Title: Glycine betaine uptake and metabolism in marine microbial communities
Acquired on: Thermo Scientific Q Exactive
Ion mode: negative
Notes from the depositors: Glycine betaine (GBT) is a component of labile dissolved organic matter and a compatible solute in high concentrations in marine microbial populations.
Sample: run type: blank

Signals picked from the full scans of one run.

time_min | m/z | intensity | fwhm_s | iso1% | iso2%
17.07 | 257.921 | 1.0e5 | 5 | - | -
17.10 | 215.074 | 2.1e5 | 24 | - | -
17.14 | 132.983 | 6.0e5 | 222 | - | -
17.14 | 94.979 | 5.9e5 | 29 | - | -
17.18 | 244.903 | 9.9e4 | 16 | - | -
17.20 | 227.997 | 2.3e5 | 30 | - | -
17.20 | 274.909 | 1.5e5 | 5 | - | -
17.20 | 87.019 | 1.2e5 | 18 | - | -
17.23 | 314.882 | 1.1e5 | 8 | - | -
17.25 | 61.005 | 2.3e5 | 9 | - | -
17.28 | 190.974 | 2.6e5 | 26 | - | -
17.28 | 112.998 | 1.2e5 | 7 | - | -
17.28 | 236.915 | 1.1e5 | 9 | - | -
17.29 | 304.921 | 1.3e5 | 6 | - | -
17.29 | 100.039 | 9.3e4 | 8 | - | -
17.31 | 166.054 | 1.1e5 | 11 | - | -
17.31 | 191.975 | 1.0e5 | 9 | - | -
17.32 | 61.017 | 4.9e5 | 8 | - | -
17.32 | 266.910 | 1.4e5 | 14 | - | -
17.32 | 173.977 | 9.6e4 | 4 | - | -
17.36 | 60.967 | 6.3e5 | 8 | - | -
17.36 | 88.003 | 1.2e5 | 8 | - | -
17.36 | 281.908 | 9.8e4 | 10 | - | -
17.37 | 107.024 | 5.3e5 | 9 | - | -
17.37 | 150.066 | 5.1e5 | 8 | - | -
17.37 | 95.024 | 4.9e5 | 18 | - | -
17.37 | 111.055 | 4.0e5 | 7 | - | -
17.37 | 114.019 | 2.3e5 | 17 | - | -
17.37 | 84.008 | 1.9e5 | 60 | - | -
17.39 | 121.051 | 4.9e5 | 6 | - | -
17.39 | 120.056 | 4.4e5 | 5 | - | -
17.39 | 115.039 | 1.9e5 | 32 | - | -
17.39 | 198.956 | 1.5e5 | 6 | - | -
17.40 | 265.910 | 2.5e5 | 24 | - | -
17.40 | 87.019 | 1.2e5 | 8 | - | -
17.40 | 141.001 | 8.6e4 | 9 | - | -
17.42 | 203.928 | 2.1e5 | 13 | - | -
17.42 | 80.011 | 1.5e5 | 8 | - | -
17.48 | 60.957 | 3.2e5 | 39 | - | -
17.48 | 88.003 | 1.6e5 | 5 | - | -
